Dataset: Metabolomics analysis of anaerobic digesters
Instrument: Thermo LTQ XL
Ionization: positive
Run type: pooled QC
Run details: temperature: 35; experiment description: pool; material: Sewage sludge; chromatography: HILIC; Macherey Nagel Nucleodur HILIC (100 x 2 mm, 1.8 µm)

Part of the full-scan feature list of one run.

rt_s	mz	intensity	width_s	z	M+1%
2	59.060	4.0e5	5	-	-
5	60.044	3.9e5	10	-	-
5	88.075	2.8e5	6	-	-
6	165.113	9.5e3	7	-	-
8	88.075	2.8e5	6	-	-
12	88.075	2.8e5	10	-	-
12	326.068	1.3e4	13	-	-
13	80.993	1.1e4	37	-	-
14	120.966	8.8e3	17	-	-
16	59.060	4.0e5	9	-	-
19	165.113	8.2e3	8	-	-
21	83.060	2.2e4	8	-	-
21	286.108	1.1e4	7	-	-
23	81.044	7.9e3	8	-	-
24	358.241	1.5e5	7	1	17
24	365.154	1.4e4	12	-	-
24	389.095	9.6e3	4	-	-
25	268.103	2.6e5	12	1	8
25	316.194	9.2e4	7	1	14
25	260.933	7.4e4	16	-	-
25	351.139	1.6e4	10	-	-
25	342.209	8.4e3	5	-	-
27	59.060	2.7e5	7	-	-
27	424.362	2.0e4	5	1	24
27	180.976	1.1e4	10	-	-
27	604.495	9.1e3	6	-	-
28	634.507	2.0e4	5	1	38
28	590.480	1.3e4	5	1	50
28	576.464	9.3e3	7	-	-
29	59.060	3.1e5	5	-	-
29	88.075	1.8e5	22	-	-
29	468.389	2.7e4	7	1	17
29	620.490	2.4e4	6	1	42
29	262.929	1.1e4	19	-	-
30	277.960	2.3e4	17	-	-
30	294.209	1.6e4	7	-	-
32	512.414	2.5e4	6	-	-
32	324.256	1.2e4	7	-	-
33	427.377	3.3e4	4	1	30
33	391.284	1.5e4	6	-	-
33	310.241	1.4e4	7	-	-
33	152.959	1.2e4	20	-	-
33	286.107	1.1e4	9	-	-
34	270.279	1.4e5	5	1	13
34	536.436	1.8e4	7	1	33
34	296.225	1.7e4	6	-	-
34	279.159	1.6e4	6	-	-
34	371.101	1.4e4	5	-	-
34	414.285	1.1e4	4	-	-
34	554.174	9.6e3	5	-	-
35	270.242	1.8e4	5	-	-
35	297.242	8.2e3	6	-	-
35	64.015	2.7e5	11	1	2
35	333.300	2.3e5	5	1	17
35	372.274	4.1e4	5	1	22
35	264.159	4.0e4	6	-	-
35	361.331	2.8e4	5	-	-
35	277.128	2.8e4	5	-	-
35	267.172	2.6e4	6	-	-
35	568.426	2.2e4	5	-	-
35	405.358	2.0e4	5	-	-
35	399.250	1.9e4	5	-	-
35	393.285	1.8e4	4	-	-
35	254.153	1.7e4	6	-	-
35	556.441	1.4e4	6	-	-
35	275.258	1.2e4	5	-	-
36	59.060	2.9e5	8	-	-
36	408.368	6.2e4	9	-	-
36	364.342	5.4e4	7	-	-
36	391.342	5.2e4	6	1	24
36	378.358	2.7e4	5	-	-
36	422.384	2.6e4	6	1	34
36	338.342	1.8e4	5	-	-
36	394.207	1.5e4	4	-	-
36	371.256	1.4e4	10	-	-
36	494.441	1.3e4	5	-	-
36	104.992	1.3e4	9	-	-
36	336.202	1.2e4	6	-	-
36	289.273	1.2e4	4	-	-
36	436.400	1.2e4	5	-	-
36	566.550	1.2e4	6	-	-
36	552.533	1.2e4	6	-	-
36	227.128	1.1e4	4	-	-
36	568.566	1.1e4	9	-	-
36	419.373	1.1e4	5	-	-
36	275.185	9.7e3	4	-	-
36	105.042	9.0e3	13	-	-
36	303.232	8.6e3	7	-	-
36	245.132	8.1e3	7	-	-
36	107.070	7.9e3	4	-	-
37	350.326	1.5e5	5	1	16
37	319.284	8.0e4	6	1	24
37	308.170	6.8e4	5	1	10
37	286.143	4.9e4	5	-	-
37	466.409	4.6e4	9	1	37
37	291.143	4.5e4	5	1	13
37	347.316	3.8e4	5	1	16
37	151.096	3.1e4	6	-	-
37	480.425	2.1e4	5	-	-
37	540.534	1.9e4	5	-	-
37	512.503	1.7e4	4	-	-
37	526.518	1.5e4	7	-	-
37	375.346	1.4e4	8	-	-
37	322.186	1.4e4	5	-	-
37	293.211	1.0e4	5	-	-
37	554.549	9.1e3	5	-	-
38	432.238	2.9e5	5	1	19
38	415.211	2.8e5	5	1	19
38	336.311	1.2e5	5	1	17
38	473.264	2.8e4	8	-	-
38	293.105	1.9e4	4	-	-
38	228.232	1.9e4	5	-	-
38	249.206	1.7e4	7	-	-
38	123.092	1.2e4	12	-	-
38	275.175	8.4e3	5	-	-
39	357.311	1.6e5	5	1	17
39	369.170	2.1e4	5	-	-
39	453.166	2.1e4	5	-	-
39	291.253	1.7e4	5	-	-
39	308.280	1.6e4	7	-	-
39	233.175	1.4e4	5	-	-
39	409.371	1.1e4	8	-	-
39	305.268	9.4e3	9	-	-
39	293.194	7.8e3	10	-	-
40	445.233	6.0e4	6	1	38
40	394.352	5.9e4	8	1	17
40	363.310	5.7e4	5	-	-
40	425.136	4.6e4	6	1	32
40	377.326	4.1e4	6	-	-
40	524.451	3.7e4	5	1	32
40	570.545	3.5e4	5	1	55
40	216.159	3.1e4	5	-	-
40	584.560	2.3e4	5	1	43
40	556.529	2.1e4	5	1	38
40	474.248	1.8e4	6	-	-
40	453.398	1.6e4	10	-	-
40	582.493	1.5e4	7	-	-
40	538.467	1.3e4	8	-	-
40	596.508	1.3e4	5	-	-
40	267.123	1.3e4	4	-	-
40	281.101	1.2e4	5	-	-
40	640.535	1.1e4	8	-	-
40	415.282	1.0e4	5	-	-
40	105.069	9.7e3	8	-	-
40	81.044	9.3e3	13	-	-
41	258.243	4.2e5	5	1	7
41	380.337	1.0e5	5	1	20
41	228.196	1.0e5	5	1	11
41	352.306	1.8e4	5	-	-
41	298.274	1.8e4	9	-	-
41	209.154	1.5e4	12	-	-
41	366.285	1.5e4	5	-	-
41	235.154	1.4e4	9	-	-
41	268.227	1.4e4	5	-	-
41	351.248	1.2e4	5	-	-
41	283.209	1.1e4	6	-	-
41	120.966	1.1e4	14	-	-
41	253.162	1.1e4	7	-	-
41	276.180	9.6e3	5	-	-
41	415.325	9.4e3	7	-	-
41	286.121	9.0e3	15	-	-
41	319.263	8.8e3	4	-	-
41	654.552	8.0e3	5	-	-
41	297.225	8.0e3	11	-	-
41	168.933	7.9e3	5	-	-
41	429.297	7.8e3	11	-	-
41	280.263	7.7e3	6	-	-
42	510.435	3.5e4	8	1	32
42	482.368	1.9e4	7	-	-
42	221.174	1.9e4	4	-	-
42	245.988	1.4e4	8	-	-
42	278.117	1.1e4	5	-	-
42	149.022	1.1e4	18	-	-
42	296.258	9.6e3	9	-	-
42	286.274	9.1e3	6	-	-
42	120.055	9.0e3	6	-	-
42	269.193	8.1e3	4	-	-
42	235.190	8.0e3	5	-	-
43	243.170	5.5e4	5	-	-
43	237.102	2.6e4	4	-	-
43	214.180	2.3e4	5	-	-
43	111.066	1.8e4	13	-	-
43	279.216	1.7e4	5	-	-
43	317.247	1.7e4	10	-	-
43	626.520	1.5e4	5	-	-
44	207.159	1.3e5	5	1	6
44	244.227	4.9e4	5	-	-
44	452.394	4.8e4	9	-	-
44	438.379	4.8e4	8	1	23
44	224.186	2.8e4	5	-	-
44	568.477	2.8e4	5	-	-
44	287.058	1.5e4	5	-	-
44	295.120	1.5e4	6	-	-
44	245.115	1.0e4	5	-	-
44	407.337	9.8e3	5	-	-
44	195.122	7.9e3	9	-	-
45	424.363	1.3e5	5	1	26
45	490.352	4.4e4	5	1	28
45	598.451	2.9e4	6	-	-
45	249.170	2.5e4	7	-	-
45	115.075	2.0e4	6	-	-
45	772.578	1.4e4	4	-	-
45	266.196	1.3e4	5	-	-
45	335.279	1.2e4	7	-	-
45	380.264	8.6e3	7	-	-
45	199.180	8.0e3	4	-	-
45	382.280	5.1e4	5	-	-
45	324.238	5.0e4	5	-	-
45	231.159	3.2e4	7	-	-
45	396.332	2.3e4	5	-	-
45	191.127	1.6e4	5	-	-
45	227.164	1.5e4	7	-	-
45	104.992	1.4e4	4	-	-
45	714.538	1.4e4	5	-	-
45	186.148	1.2e4	4	-	-
45	202.043	8.4e3	5	-	-
46	288.253	3.0e5	4	1	11
46	502.373	6.4e4	5	1	28
46	286.237	5.7e4	7	-	-
46	440.321	4.3e4	7	-	-
46	498.363	4.1e4	4	-	-
46	159.043	3.4e4	7	-	-
46	554.462	3.2e4	5	-	-
46	540.410	3.0e4	7	-	-
46	612.504	2.0e4	5	-	-
46	225.149	1.3e4	7	-	-
47	59.060	4.1e5	6	-	-
47	144.982	2.1e5	4	-	-
47	482.404	9.5e4	4	1	22
47	146.980	7.3e4	5	-	-
47	496.420	6.0e4	4	-	-
47	274.238	2.1e4	5	-	-
47	656.493	1.8e4	6	-	-
47	519.387	1.4e4	4	-	-
47	355.284	8.0e3	5	-	-
48	309.227	3.8e5	4	-	-
48	500.379	2.2e5	3	-	-
48	442.337	1.8e5	3	-	-
48	193.143	1.8e5	3	-	-
48	384.296	1.5e5	3	-	-
48	558.421	1.5e5	3	-	-
48	297.242	1.3e5	3	-	-
48	468.389	1.3e5	4	-	-
48	512.414	1.2e5	4	-	-
48	607.458	1.1e5	4	2	70
48	367.269	1.0e5	4	-	-
48	526.431	1.0e5	3	1	30
48	578.938	7.0e4	4	-	-
48	293.211	6.3e4	4	-	-
48	546.399	5.8e4	4	1	40
48	540.446	4.8e4	4	-	-
48	325.239	3.5e4	4	-	-
48	143.106	1.3e4	8	-	-
49	295.227	1.3e5	4	-	-
49	616.462	1.3e5	4	1	25
49	674.506	9.2e4	3	-	-
49	311.222	9.2e4	5	-	-
49	556.442	8.7e4	3	-	-
49	732.547	7.3e4	4	-	-
49	237.169	7.2e4	3	-	-
49	114.091	7.2e4	5	-	-
49	295.211	6.8e4	4	-	-
49	570.457	6.0e4	4	-	-
49	644.495	6.0e4	4	-	-
49	284.222	5.9e4	4	-	-
49	590.425	5.1e4	6	-	-
49	279.231	4.5e4	3	-	-
49	269.211	4.3e4	4	-	-
49	356.264	3.7e4	4	-	-
49	584.473	3.6e4	3	-	-
49	586.434	3.0e4	3	-	-
49	615.454	2.7e4	5	-	-
49	634.452	2.5e4	5	-	-
49	499.369	2.3e4	6	-	-
50	515.243	1.3e5	3	-	-
50	244.191	4.9e4	4	-	-
50	458.331	3.8e4	4	-	-
50	672.489	3.7e4	6	-	-
50	614.447	3.4e4	6	-	-
50	463.342	3.0e4	3	-	-
50	558.402	2.8e4	4	-	-
50	268.097	2.5e4	6	-	-
50	284.170	2.5e4	5	-	-
50	223.154	1.9e4	4	-	-
50	66.149	1.4e4	8	-	-
50	226.180	1.3e4	6	-	-
50	194.581	1.1e4	15	-	-
50	242.174	1.1e4	7	-	-
51	300.289	2.6e5	6	1	14
51	286.273	6.6e4	4	-	-
51	324.070	6.5e4	10	-	-
51	256.263	5.3e4	4	-	-
51	316.284	4.8e4	7	-	-
51	556.405	3.7e4	7	-	-
51	328.321	2.5e4	4	-	-
51	444.316	2.2e4	5	-	-
51	165.109	2.1e4	7	-	-
51	114.091	2.0e4	18	-	-
51	386.274	1.9e4	4	-	-
51	558.437	1.9e4	5	-	-
51	140.001	1.7e4	7	-	-
51	416.248	1.7e4	3	-	-
52	258.242	1.9e5	5	1	12
52	406.202	1.9e5	6	1	25
52	326.378	8.0e4	5	1	20
52	118.086	3.1e4	11	-	-
52	274.274	2.3e4	12	-	-
52	181.028	1.7e4	6	-	-
52	246.206	1.7e4	18	-	-
52	302.269	1.6e4	9	-	-
52	328.233	9.3e3	4	-	-
52	209.138	7.8e3	4	-	-
53	330.336	2.3e4	18	-	-
53	356.388	1.6e4	5	-	-
53	316.212	2.7e4	5	-	-
53	356.352	1.5e4	11	-	-
53	382.280	9.5e3	17	-	-
54	242.284	1.6e5	8	1	14
54	358.368	2.3e4	10	-	-
55	60.044	2.8e5	8	-	-
55	123.091	1.2e5	8	-	-
55	304.299	9.0e4	7	1	25
55	101.071	4.2e4	9	-	-
55	124.086	1.9e4	13	-	-
55	332.331	1.7e4	6	-	-
55	270.315	7.8e3	7	-	-
57	286.118	1.0e4	10	-	-
57	452.394	1.0e4	81	-	-
58	227.175	3.7e4	18	-	-
61	81.045	9.7e3	5	-	-
62	144.047	8.8e3	6	-	-
63	131.081	1.0e4	7	-	-
63	88.063	1.1e4	9	-	-
65	719.058	3.7e4	65	-	-
65	114.091	1.5e4	13	-	-
65	122.096	1.4e4	20	-	-
65	408.368	8.2e3	36	-	-
65	90.060	7.9e3	8	-	-
66	151.096	1.3e5	5	-	-
67	342.044	2.5e4	15	-	-
68	243.097	1.8e4	19	-	-
68	89.059	1.6e4	6	-	-
68	712.066	1.1e4	20	-	-
68	733.997	9.4e3	12	-	-
69	707.076	2.2e4	64	-	-
69	503.376	1.2e4	22	-	-
69	194.070	9.2e3	24	-	-
70	713.067	2.0e5	64	-	-
70	285.047	5.2e4	63	-	-
70	721.055	1.4e4	58	-	-
70	209.138	8.6e3	30	-	-
70	105.090	7.9e3	16	-	-
71	118.086	1.3e4	10	-	-
71	556.440	8.8e3	34	-	-
72	127.050	1.5e4	25	-	-
72	165.113	1.2e4	11	-	-
72	152.099	1.0e4	12	-	-
72	193.143	1.0e4	12	-	-
72	285.032	9.7e3	30	-	-
73	458.347	3.2e4	39	-	-
73	217.104	1.8e4	20	-	-
73	124.087	1.2e4	9	-	-
73	196.067	8.8e3	44	-	-
74	212.149	9.3e4	31	-	-
75	164.110	2.5e5	28	1	5
75	151.096	1.6e5	15	-	-
75	605.034	8.7e3	9	-	-
76	438.378	2.1e4	41	-	-
76	88.063	1.7e4	29	-	-
76	234.040	1.0e4	25	-	-
76	141.066	8.2e3	27	-	-
77	711.070	1.8e5	64	-	-
77	338.050	6.8e4	65	-	-
77	168.122	6.7e4	21	-	-
77	283.049	3.5e4	64	-	-
77	287.116	2.1e4	14	-	-
77	714.063	1.4e4	30	-	-
78	79.989	2.0e5	8	-	-
78	232.043	2.1e4	38	-	-
78	660.050	8.9e3	15	-	-
78	733.996	8.7e3	5	-	-
78	372.222	7.9e3	9	-	-
79	718.058	8.6e3	11	-	-
80	230.046	1.6e4	32	-	-
82	89.059	2.4e4	9	-	-
83	177.043	1.4e5	61	-	-
83	60.044	2.4e5	5	-	-
84	83.060	5.6e4	33	-	-
84	79.029	7.9e3	40	-	-
85	159.043	1.7e4	36	-	-
85	245.076	9.5e3	27	-	-
86	79.989	2.6e5	10	-	-
87	133.085	1.9e4	15	-	-
87	526.430	1.1e4	16	-	-
87	177.112	9.2e3	16	-	-
87	113.034	7.8e3	5	-	-
88	165.113	9.1e3	16	-	-
89	547.402	8.2e3	17	-	-
90	60.044	2.7e5	6	-	-
90	459.351	1.2e4	5	-	-
